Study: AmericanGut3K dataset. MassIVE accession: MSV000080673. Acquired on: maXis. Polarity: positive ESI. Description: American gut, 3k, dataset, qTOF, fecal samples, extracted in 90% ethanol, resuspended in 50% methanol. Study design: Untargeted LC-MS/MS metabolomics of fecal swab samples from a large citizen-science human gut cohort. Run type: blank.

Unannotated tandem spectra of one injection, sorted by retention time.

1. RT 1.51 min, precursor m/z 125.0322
strong (>30%): 84.962
weak (<5%): 120.981

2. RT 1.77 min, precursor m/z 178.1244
strong (>30%): 119.050 178.125
medium (5-30%): 92.060 117.936 149.023 158.948 158.982 160.078
weak (<5%): 135.945 159.952

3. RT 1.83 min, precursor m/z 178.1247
strong (>30%): 178.123
medium (5-30%): 91.057 119.053 138.968
weak (<5%): 107.952 150.113 151.006 155.967 170.106

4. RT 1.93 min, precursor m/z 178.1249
strong (>30%): 178.124
medium (5-30%): 119.050
weak (<5%): 84.963 131.004 148.977 159.973 162.986 167.022

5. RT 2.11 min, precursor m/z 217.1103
strong (>30%): 217.106
medium (5-30%): 174.950 194.924 195.039 199.108 208.998 212.949

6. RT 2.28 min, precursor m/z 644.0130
strong (>30%): 644.011
medium (5-30%): 239.046 277.984 335.151 347.687 509.835 512.400 521.074 554.969 602.041

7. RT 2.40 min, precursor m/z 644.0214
strong (>30%): 205.011 246.971 252.869 421.170 486.185 493.463 533.022 603.017 622.238 641.501

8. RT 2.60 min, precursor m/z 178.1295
strong (>30%): 91.052 119.054 136.929 153.065 153.979 155.027 155.046 155.972 163.014 168.984

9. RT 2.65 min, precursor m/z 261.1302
strong (>30%): 261.133
medium (5-30%): 134.068 174.011 180.886 187.970 199.939 221.030 231.108 256.048 259.108

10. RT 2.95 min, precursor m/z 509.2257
strong (>30%): 509.219
medium (5-30%): 96.921 194.962 196.933 237.908 359.949 410.263 432.426 452.920 469.528

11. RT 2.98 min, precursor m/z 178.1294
strong (>30%): 119.049
medium (5-30%): 91.059 121.992 128.950 134.951 137.026 141.959 158.057 160.078

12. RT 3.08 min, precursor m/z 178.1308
strong (>30%): 97.995 116.007 119.049 121.024 132.975 158.997 161.989 168.927
medium (5-30%): 158.971 160.960

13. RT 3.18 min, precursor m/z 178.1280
strong (>30%): 91.057 119.048 127.023 131.052 167.018
medium (5-30%): 116.001 120.055 136.929

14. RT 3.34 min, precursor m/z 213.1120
strong (>30%): 213.110
medium (5-30%): 84.963 111.008 121.011 125.994 144.001 146.007 149.939 172.053 172.990

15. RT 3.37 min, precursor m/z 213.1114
strong (>30%): 213.109
medium (5-30%): 109.102 125.988 144.001 160.992 164.063 202.075

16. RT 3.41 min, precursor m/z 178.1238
strong (>30%): 178.125
medium (5-30%): 119.051 123.118 128.955 131.006 149.012 150.023 160.062 167.038
weak (<5%): 91.062

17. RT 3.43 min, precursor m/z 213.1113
strong (>30%): 213.113
medium (5-30%): 89.061 91.057 125.989 130.979 141.008 149.946 173.978 184.169 185.810

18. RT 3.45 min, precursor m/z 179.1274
strong (>30%): 91.054 95.053 119.049 132.003 134.036 143.975 152.902 159.959

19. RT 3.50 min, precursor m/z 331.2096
strong (>30%): 331.208
medium (5-30%): 103.959 117.073 159.002 209.059 230.854 247.058 263.069 329.196
weak (<5%): 84.083

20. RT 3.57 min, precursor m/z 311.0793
strong (>30%): 311.083
medium (5-30%): 108.048 130.057 145.049 154.050 156.018 156.080 173.056 246.110 266.951

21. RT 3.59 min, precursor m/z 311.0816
strong (>30%): 311.083
medium (5-30%): 109.930 125.061 156.012 156.071 173.062 220.048 242.883 293.155 309.134

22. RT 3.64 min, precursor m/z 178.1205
strong (>30%): 178.124
medium (5-30%): 91.059 119.052 123.971 132.007 161.004 162.022 164.004
weak (<5%): 172.940

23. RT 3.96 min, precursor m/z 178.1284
strong (>30%): 85.010 119.051
medium (5-30%): 131.082 136.930 154.945 156.058

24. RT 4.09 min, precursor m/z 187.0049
strong (>30%): 163.117
medium (5-30%): 79.024 97.032 127.095 128.098 145.105 158.104 163.941 164.119 172.939

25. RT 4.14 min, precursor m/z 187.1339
strong (>30%): 163.116
medium (5-30%): 93.038 111.047 127.093 145.105 164.122 177.014 181.131 181.928 187.130

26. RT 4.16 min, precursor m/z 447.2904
strong (>30%): 447.296
medium (5-30%): 101.074 151.151 166.047 217.059 235.898 254.063 259.119 404.007 406.054

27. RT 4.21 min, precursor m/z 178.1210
strong (>30%): 178.124
medium (5-30%): 91.055 119.052 141.003 159.007 172.952
weak (<5%): 92.059 124.995 168.997

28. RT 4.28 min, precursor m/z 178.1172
strong (>30%): 91.056 119.054
medium (5-30%): 85.010 118.047 132.083 133.060 133.104

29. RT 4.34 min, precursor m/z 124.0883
strong (>30%): 124.090
medium (5-30%): 84.961

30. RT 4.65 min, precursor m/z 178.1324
strong (>30%): 103.043 119.050 129.958 129.995 131.004 159.008 165.022 171.032 171.960
medium (5-30%): 165.974

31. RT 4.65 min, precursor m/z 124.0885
strong (>30%): 124.089
medium (5-30%): 84.963 109.039

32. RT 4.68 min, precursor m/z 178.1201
strong (>30%): 91.059 119.050
medium (5-30%): 97.988 115.989 129.073 130.999 140.995 159.077 173.118

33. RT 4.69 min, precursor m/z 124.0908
strong (>30%): 124.089
medium (5-30%): 84.049 84.962 107.077 119.997
weak (<5%): 100.943 115.967

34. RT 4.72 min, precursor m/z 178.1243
strong (>30%): 178.124
medium (5-30%): 91.055 116.003 119.051 150.102
weak (<5%): 115.956

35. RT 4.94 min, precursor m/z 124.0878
strong (>30%): 124.090
medium (5-30%): 84.058 84.964 107.064
weak (<5%): 115.963

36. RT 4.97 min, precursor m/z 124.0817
strong (>30%): 84.964 100.947 106.960 114.965 119.013

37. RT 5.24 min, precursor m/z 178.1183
strong (>30%): 91.060 117.007 119.053 120.057 128.952 136.933 158.969 159.010

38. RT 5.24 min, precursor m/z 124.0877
strong (>30%): 124.089
medium (5-30%): 105.049 113.966
weak (<5%): 115.879

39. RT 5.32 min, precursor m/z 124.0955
strong (>30%): 83.062 84.046 99.950 115.968 116.974

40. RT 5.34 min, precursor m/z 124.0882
strong (>30%): 124.087
medium (5-30%): 100.961 112.940

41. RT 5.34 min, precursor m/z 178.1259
strong (>30%): 119.052 178.123
medium (5-30%): 132.959 133.991 136.114 141.001 142.026 144.017 154.936 165.070

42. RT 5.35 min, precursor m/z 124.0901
strong (>30%): 124.088
weak (<5%): 84.964 90.948

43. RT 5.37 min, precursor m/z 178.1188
strong (>30%): 119.051 145.020
medium (5-30%): 91.055 98.985 121.028 121.071

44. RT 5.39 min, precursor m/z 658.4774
strong (>30%): 117.093 175.134 233.173
medium (5-30%): 80.950 175.107 176.138 349.254 352.200 445.041 529.087

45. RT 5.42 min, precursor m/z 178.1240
strong (>30%): 119.050 178.123
medium (5-30%): 91.056 137.096 170.977

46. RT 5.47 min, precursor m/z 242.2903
strong (>30%): 90.966 121.110 159.118 161.133 164.034 176.917 189.163 194.945 217.924 218.126

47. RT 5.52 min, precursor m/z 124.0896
strong (>30%): 124.088
weak (<5%): 84.057 97.932 113.966

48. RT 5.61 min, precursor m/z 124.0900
strong (>30%): 124.086
medium (5-30%): 105.049 107.064 114.966
weak (<5%): 96.040

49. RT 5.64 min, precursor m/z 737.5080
strong (>30%): 737.501
weak (<5%): 111.970 190.015 319.221 439.063 505.048 531.510 547.908 571.343 604.289

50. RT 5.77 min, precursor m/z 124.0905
strong (>30%): 124.088
weak (<5%): 79.057

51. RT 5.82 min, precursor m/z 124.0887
strong (>30%): 124.088
medium (5-30%): 83.059 84.051 113.963

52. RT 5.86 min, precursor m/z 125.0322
strong (>30%): 83.066 102.976 107.068

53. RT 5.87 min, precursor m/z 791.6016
strong (>30%): 117.092 131.983 175.130 184.083 283.150 396.009 679.481 739.234 773.556 791.601

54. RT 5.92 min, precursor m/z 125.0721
strong (>30%): 84.051 120.961

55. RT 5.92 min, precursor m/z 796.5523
strong (>30%): 796.551
medium (5-30%): 164.931 168.035 180.991 213.108 228.960 452.185 613.292 638.031 748.462

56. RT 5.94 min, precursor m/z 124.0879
strong (>30%): 124.089
medium (5-30%): 94.073

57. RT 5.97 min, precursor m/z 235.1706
strong (>30%): 235.172
medium (5-30%): 150.074 168.949 176.978 179.111 188.090 192.926 192.947 213.081 229.930

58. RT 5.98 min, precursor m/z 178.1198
strong (>30%): 119.051
medium (5-30%): 74.935 91.055 144.989

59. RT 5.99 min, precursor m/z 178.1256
strong (>30%): 178.125
medium (5-30%): 74.933 91.055 119.053 119.953

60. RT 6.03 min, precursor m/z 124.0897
strong (>30%): 124.089
medium (5-30%): 99.953
weak (<5%): 80.042 83.061 96.045 107.064

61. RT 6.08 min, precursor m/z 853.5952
strong (>30%): 336.019 853.583
medium (5-30%): 110.053 148.010 213.111 345.147 466.658 748.223 786.004 850.669

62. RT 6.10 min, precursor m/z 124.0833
strong (>30%): 84.046 107.065

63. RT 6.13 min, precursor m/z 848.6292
strong (>30%): 117.093 848.638
medium (5-30%): 176.141 198.964 310.229 408.297 431.759 751.915 824.504 832.612

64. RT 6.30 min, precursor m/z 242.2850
strong (>30%): 242.283
weak (<5%): 139.146

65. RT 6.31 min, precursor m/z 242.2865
strong (>30%): 242.285
weak (<5%): 85.102 114.962 167.146 168.795 199.072 222.011 231.127

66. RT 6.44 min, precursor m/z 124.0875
strong (>30%): 124.089
medium (5-30%): 83.066

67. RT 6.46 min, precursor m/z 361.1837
strong (>30%): 361.183
medium (5-30%): 131.007 138.986 158.969 163.072 245.077 287.201 304.157 321.179 359.062

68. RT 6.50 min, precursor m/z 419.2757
strong (>30%): 419.281
medium (5-30%): 127.154 203.038 227.194 240.021 260.082 294.100 353.088 379.218 417.301

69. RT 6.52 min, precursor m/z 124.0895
strong (>30%): 124.089
weak (<5%): 83.064 95.052 105.073 115.943

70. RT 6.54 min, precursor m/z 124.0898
strong (>30%): 124.088
medium (5-30%): 123.096 124.042
weak (<5%): 123.118

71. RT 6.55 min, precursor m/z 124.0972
strong (>30%): 79.828

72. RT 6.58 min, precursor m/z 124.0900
strong (>30%): 124.090
medium (5-30%): 83.061
weak (<5%): 107.059 122.070

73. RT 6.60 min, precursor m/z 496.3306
strong (>30%): 496.328
medium (5-30%): 86.097 133.090 175.140 252.048 317.188 381.877 387.779 454.538 494.569

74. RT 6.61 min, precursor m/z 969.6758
strong (>30%): 969.670
medium (5-30%): 175.132 400.241 418.124 478.183 590.263 720.719 843.138 967.700 967.750

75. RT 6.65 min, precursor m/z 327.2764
strong (>30%): 327.272
medium (5-30%): 77.007 97.095 97.127 156.107 222.235 286.970 306.964 310.274 315.975

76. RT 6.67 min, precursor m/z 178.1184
strong (>30%): 91.057 119.021 119.059
medium (5-30%): 172.959

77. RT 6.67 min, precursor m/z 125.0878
strong (>30%): 83.064 112.948

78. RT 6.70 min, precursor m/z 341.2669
strong (>30%): 341.265
medium (5-30%): 75.029 147.091 164.090 219.900 284.015 287.134 295.192 298.321 339.220

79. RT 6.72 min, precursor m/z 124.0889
strong (>30%): 124.090
weak (<5%): 83.067 113.965

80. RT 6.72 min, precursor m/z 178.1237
strong (>30%): 178.125
medium (5-30%): 91.055 95.874 119.057 135.930 158.979

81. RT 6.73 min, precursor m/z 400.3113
strong (>30%): 400.312
medium (5-30%): 87.978 92.948 205.106 241.792 305.165 336.295 352.135 355.193 364.817

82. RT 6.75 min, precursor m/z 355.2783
strong (>30%): 331.305 332.310
medium (5-30%): 123.114 139.147 142.951 165.094 187.007 192.002 273.862 351.297

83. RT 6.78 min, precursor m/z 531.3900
strong (>30%): 531.391
weak (<5%): 149.067 166.970 166.999 242.297 270.781 297.205 360.255 371.018 484.986

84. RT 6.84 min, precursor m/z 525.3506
strong (>30%): 525.353
medium (5-30%): 233.174 243.288 243.847 328.195 377.220 389.259 505.343 509.385 523.357

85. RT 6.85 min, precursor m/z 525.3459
strong (>30%): 525.352
medium (5-30%): 81.036 89.062 95.053 157.090 369.212 387.816 454.298 487.310 509.399

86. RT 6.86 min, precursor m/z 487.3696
strong (>30%): 112.996 117.094 164.934 284.272 303.219 329.690 343.221 343.931 369.189 428.203

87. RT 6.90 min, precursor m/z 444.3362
strong (>30%): 444.339
medium (5-30%): 173.077 316.177 344.129 407.652 429.968 442.387 442.726

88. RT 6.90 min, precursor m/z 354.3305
strong (>30%): 131.093 295.291 313.297 331.300
medium (5-30%): 90.034 147.081 223.103 259.119 273.022 289.212

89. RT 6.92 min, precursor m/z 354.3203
strong (>30%): 313.298 331.301 332.308 354.316
medium (5-30%): 80.950 90.980 113.078 131.090 251.279 295.277

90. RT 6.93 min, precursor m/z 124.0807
strong (>30%): 78.037

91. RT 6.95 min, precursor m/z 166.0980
strong (>30%): 124.088 166.100
medium (5-30%): 84.047 91.052 125.078 142.962
weak (<5%): 150.070

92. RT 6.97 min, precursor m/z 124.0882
strong (>30%): 124.089
weak (<5%): 83.064 84.046

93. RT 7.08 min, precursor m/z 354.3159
strong (>30%): 331.305 354.321
medium (5-30%): 117.077 131.088 135.087 147.086 313.301 314.248 332.308 337.712

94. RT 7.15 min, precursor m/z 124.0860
strong (>30%): 124.089
weak (<5%): 83.060 107.059

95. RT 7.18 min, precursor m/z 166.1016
strong (>30%): 124.089 166.098
medium (5-30%): 84.045 131.998 151.082
weak (<5%): 83.062

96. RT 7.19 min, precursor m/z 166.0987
strong (>30%): 124.090 166.099
medium (5-30%): 108.045 122.095 125.082 140.952 149.083

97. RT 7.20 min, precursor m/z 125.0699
strong (>30%): 83.061 84.058 102.951 108.960 116.968 123.091

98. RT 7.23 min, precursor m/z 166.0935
strong (>30%): 124.089
medium (5-30%): 80.951 83.060 84.092 85.042 123.866 125.082

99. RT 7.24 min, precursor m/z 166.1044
strong (>30%): 124.088
medium (5-30%): 123.083 124.054 125.095 125.968 126.967 139.072 142.988
weak (<5%): 125.070

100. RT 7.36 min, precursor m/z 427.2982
strong (>30%): 233.175 261.154 286.825 333.073 347.329 360.120 382.328 384.739 425.298 425.359
